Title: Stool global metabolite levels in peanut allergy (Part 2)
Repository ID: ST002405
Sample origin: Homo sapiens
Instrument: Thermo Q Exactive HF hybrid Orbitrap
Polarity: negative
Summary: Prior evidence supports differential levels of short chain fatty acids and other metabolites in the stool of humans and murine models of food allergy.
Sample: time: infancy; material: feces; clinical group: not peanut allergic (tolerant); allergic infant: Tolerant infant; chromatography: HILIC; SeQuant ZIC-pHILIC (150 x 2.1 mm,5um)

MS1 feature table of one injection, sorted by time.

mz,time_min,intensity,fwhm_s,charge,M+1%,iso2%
438.285,3.44,3.7e5,13,1,25,-
233.147,3.44,3.4e5,20,-,-,-
409.295,3.44,3.3e5,9,-,-,-
212.141,3.44,2.8e5,32,-,-,-
227.071,3.44,2.8e5,12,-,-,-
270.184,3.44,2.8e5,17,-,-,-
591.369,3.44,2.7e5,7,-,-,-
222.109,3.44,2.1e5,13,-,-,-
234.109,3.47,4.5e7,13,2,24,-
469.226,3.47,2.6e6,13,1,23,-
199.070,3.47,1.9e6,10,2,24,-
243.171,3.47,1.8e6,10,1,12,-
797.557,3.47,1.4e6,8,-,-,-
399.148,3.47,1.3e6,10,1,24,-
164.978,3.47,8.1e5,9,-,-,-
325.202,3.47,3.5e5,18,-,-,-
443.211,3.47,3.3e5,12,-,-,-
451.307,3.47,2.6e5,18,-,-,-
247.574,3.47,2.4e5,13,-,-,-
405.265,3.50,1.4e8,10,1,24,-
514.284,3.50,5.2e6,10,1,26,-
235.051,3.50,2.2e6,10,2,43,-
465.322,3.50,1.3e6,20,1,37,-
391.429,3.50,9.5e5,8,-,-,-
214.093,3.50,7.8e5,12,-,-,-
288.140,3.50,5.4e5,12,2,47,-
431.263,3.50,5.1e5,8,2,61,-
435.311,3.50,4.7e5,11,-,-,-
211.134,3.50,3.2e5,29,-,-,-
439.270,3.50,3.2e5,10,-,-,-
451.270,3.50,3.1e5,12,-,-,-
208.128,3.50,2.7e5,12,-,-,-
256.123,3.50,2.6e5,8,-,-,-
533.242,3.50,2.5e5,8,-,-,-
271.128,3.50,2.5e5,12,-,-,-
257.140,3.50,2.0e5,6,-,-,-
235.117,3.54,3.6e8,8,2,28,-
471.242,3.54,3.6e7,10,1,22,3
236.115,3.54,1.0e7,8,2,24,-
813.552,3.54,5.3e6,8,1,45,-
